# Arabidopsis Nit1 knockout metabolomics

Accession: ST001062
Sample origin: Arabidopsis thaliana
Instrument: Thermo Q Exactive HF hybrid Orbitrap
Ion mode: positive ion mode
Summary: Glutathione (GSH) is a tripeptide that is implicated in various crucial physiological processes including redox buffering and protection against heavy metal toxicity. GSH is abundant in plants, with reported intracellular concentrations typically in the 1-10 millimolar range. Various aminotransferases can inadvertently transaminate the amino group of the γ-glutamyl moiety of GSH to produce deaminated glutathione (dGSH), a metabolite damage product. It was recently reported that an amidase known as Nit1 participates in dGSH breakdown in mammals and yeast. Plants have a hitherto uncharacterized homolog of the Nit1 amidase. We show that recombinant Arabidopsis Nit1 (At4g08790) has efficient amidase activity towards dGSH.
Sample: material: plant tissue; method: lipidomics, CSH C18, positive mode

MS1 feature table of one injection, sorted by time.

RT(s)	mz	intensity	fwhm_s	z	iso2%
196	794.534	3.5e6	3	1	-
196	824.553	2.6e6	3	1	16
196	489.313	1.5e6	2	-	-
196	298.311	4.8e5	3	-	-
197	611.468	3.8e6	3	1	12
197	808.558	3.2e6	3	1	17
197	557.444	2.0e6	2	2	-
197	773.520	1.7e6	3	1	-
197	365.324	1.5e6	3	-	-
197	660.461	1.2e6	2	1	-
197	431.389	1.2e6	2	-	-
197	791.551	1.1e6	2	-	-
197	736.598	1.1e6	2	2	-
197	285.279	9.4e5	2	-	-
197	752.487	6.3e5	2	-	-
197	471.381	6.2e5	2	-	-
197	754.502	6.1e5	2	-	-
197	249.258	5.9e5	2	-	-
197	723.633	5.9e5	2	-	-
197	970.612	5.4e5	5	1	-
197	755.508	4.9e5	2	-	-
197	682.466	4.0e5	2	-	-
197	184.899	4.0e5	2	-	-
197	785.600	3.4e5	2	-	-
197	776.509	2.0e6	2	1	18
197	140.068	7.5e5	3	-	-
197	624.411	6.6e5	2	-	-
197	284.295	4.5e5	2	-	-
197	770.497	4.2e5	4	-	-
197	549.320	4.2e5	7	-	-
198	758.474	1.7e6	2	1	-
198	335.258	1.1e6	2	-	-
198	790.559	8.5e5	3	-	-
198	420.291	7.7e5	2	-	-
198	744.518	7.1e5	2	-	-
198	304.264	6.5e5	2	-	-
198	1055.336	6.3e5	2	-	-
198	801.576	5.1e5	3	-	-
198	585.453	3.7e5	2	-	-
198	1055.837	3.6e5	2	-	-
198	141.001	3.8e6	3	-	-
198	810.491	7.7e5	2	-	-
198	233.112	7.1e5	6	-	-
198	1059.846	6.2e5	8	2	-
198	627.463	5.4e5	2	1	-
198	567.420	2.6e6	3	1	-
198	806.542	1.9e6	3	1	-
198	787.496	1.7e6	3	-	-
198	262.253	1.7e6	2	1	-
198	798.566	9.1e5	3	1	-
198	449.286	7.9e5	2	-	-
198	770.535	5.5e5	5	1	-
198	358.308	4.8e5	2	-	-
198	609.452	4.2e5	2	1	-
199	1066.238	2.4e6	2	3	-
199	1072.248	1.1e6	2	-	-
199	1072.581	1.0e6	2	-	-
199	856.571	7.9e5	3	1	-
199	419.295	6.0e5	2	-	-
199	568.380	5.1e5	2	1	-
199	1073.903	3.2e5	1	-	-
199	817.472	3.7e6	2	1	13
199	427.781	5.2e5	2	2	-
200	214.074	4.5e5	8	-	-
200	951.567	4.2e5	3	1	-
200	353.248	4.0e5	2	-	-
200	874.493	4.2e5	2	1	-
201	628.196	6.3e5	2	1	-
201	815.527	4.4e5	4	1	-
201	882.587	3.4e5	4	1	-
201	730.467	3.3e5	2	-	-
201	440.789	3.2e5	2	-	-
201	788.545	1.2e6	2	1	-
201	843.524	9.4e5	2	1	15
201	664.456	5.2e5	3	1	-
201	783.467	4.5e5	5	-	-
201	826.524	3.9e5	3	1	-
201	838.568	3.7e5	2	1	-
202	312.327	6.4e5	2	1	-
202	1007.556	5.2e5	3	1	-
202	1002.601	3.6e5	3	1	-
203	813.515	1.8e6	2	1	-
203	808.557	3.3e5	2	1	-
203	324.217	1.9e6	8	1	-
203	401.342	6.2e5	3	1	-
203	226.952	3.7e5	7	-	-
203	686.477	3.8e5	2	1	-
203	854.592	3.7e5	3	1	-
204	652.479	1.2e6	2	1	-
204	657.435	7.9e5	2	1	-
204	789.548	5.6e5	2	-	-
204	703.509	4.1e5	2	2	-
204	765.456	1.2e6	3	1	14
204	214.106	5.3e5	15	-	-
204	760.501	4.3e5	3	-	-
205	214.099	1.1e6	7	-	-
205	681.495	5.3e5	2	2	-
205	746.498	4.1e5	2	1	-
205	565.405	4.0e5	6	-	-
205	840.539	3.9e5	4	-	-
205	820.548	3.8e5	4	-	-
205	761.504	3.7e5	3	-	-
205	129.102	3.3e5	6	-	-
205	830.511	7.9e5	2	1	-
205	846.514	6.1e5	2	-	-
205	659.483	6.0e5	2	2	-
205	851.469	5.3e5	2	-	-
205	776.509	4.9e5	2	-	-
206	312.327	3.0e5	3	-	-
206	678.495	1.4e6	2	-	-
206	462.343	1.2e6	2	-	-
206	582.407	1.1e6	3	-	-
206	411.786	5.4e5	8	-	-
206	307.242	3.6e6	2	1	-
206	137.857	3.4e6	3	-	-
206	549.411	3.0e6	3	1	-
206	591.920	2.8e6	3	-	-
206	587.467	2.6e6	2	1	-
206	586.434	2.4e6	6	1	-
206	138.104	2.3e6	2	-	-
206	797.553	2.1e6	2	-	-
206	429.316	2.0e6	3	1	-
206	209.081	2.0e6	3	-	-
206	788.544	1.9e6	2	-	-
206	191.070	1.8e6	2	-	-
206	875.632	1.6e6	3	2	-
206	730.467	1.5e6	2	-	-
206	471.363	1.5e6	2	1	-
206	605.479	1.5e6	2	-	-
206	138.108	1.4e6	3	-	-
206	767.532	1.3e6	2	-	-
206	822.566	1.2e6	2	-	-
206	321.258	1.0e6	3	-	-
206	335.258	8.5e5	3	-	-
206	411.305	8.1e5	2	-	-
206	285.221	7.2e5	2	-	-
206	627.404	7.2e5	2	-	-
206	193.159	6.9e5	2	-	-
206	141.070	6.7e5	2	-	-
206	135.117	6.6e5	2	-	-
206	228.105	6.4e5	10	-	-
206	615.458	6.3e5	2	2	-
206	308.208	6.2e5	6	-	-
206	349.253	6.0e5	2	-	-
206	188.055	5.6e5	9	-	-
206	165.070	5.3e5	2	-	-
206	138.355	4.7e5	2	-	-
206	142.104	4.6e5	2	-	-
206	201.164	4.6e5	2	-	-
206	219.174	4.1e5	2	-	-
206	324.327	3.5e5	2	-	-
206	363.269	3.4e5	3	-	-
206	228.196	3.4e5	3	-	-
206	197.133	3.3e5	2	-	-
207	167.034	2.2e6	2	-	-
207	175.148	1.4e6	3	-	-
207	627.478	1.2e6	2	1	-
207	121.029	1.1e6	2	-	-
207	1119.854	9.9e5	2	1	-
207	145.101	9.7e5	2	-	-
207	128.062	9.3e5	2	-	-
207	333.258	8.2e5	2	-	-
207	133.101	7.6e5	1	-	-
207	267.211	5.7e5	3	-	-
207	447.347	4.7e5	3	-	-
207	157.101	4.3e5	2	-	-
207	492.405	2.4e6	3	1	-
207	261.149	1.4e6	2	-	-
207	214.102	1.3e6	65	-	-
207	435.322	9.9e5	3	1	-
207	459.322	9.7e5	2	-	-
207	450.359	4.7e5	2	-	-
207	966.630	4.6e5	3	-	-
207	429.241	3.2e5	8	-	-
208	464.374	8.4e5	3	-	-
208	803.545	7.4e5	1	-	-
208	785.482	7.3e5	2	-	-
208	593.945	5.1e5	1	-	-
208	953.581	5.0e5	4	-	-
208	787.496	5.7e5	3	-	-
208	424.794	5.3e5	5	-	-
208	214.071	3.1e5	11	-	-
209	883.462	8.2e5	3	1	-
209	571.430	7.2e5	2	2	-
209	206.090	7.2e5	24	-	-
209	259.191	7.1e5	2	-	-
209	129.102	4.2e5	25	-	-
209	770.534	2.8e6	3	1	-
209	798.564	2.7e6	3	1	-
209	416.374	1.4e6	2	-	-
209	458.421	1.1e6	2	-	-
209	549.918	6.2e5	2	-	-
209	456.369	4.7e5	2	-	-
209	212.075	4.4e5	6	-	-
209	230.140	3.2e5	8	-	-
209	782.542	2.4e6	2	1	-
209	550.417	1.3e6	2	-	-
209	762.518	1.1e6	2	-	-
209	822.566	9.8e5	4	1	-
209	214.127	8.3e5	2	-	-
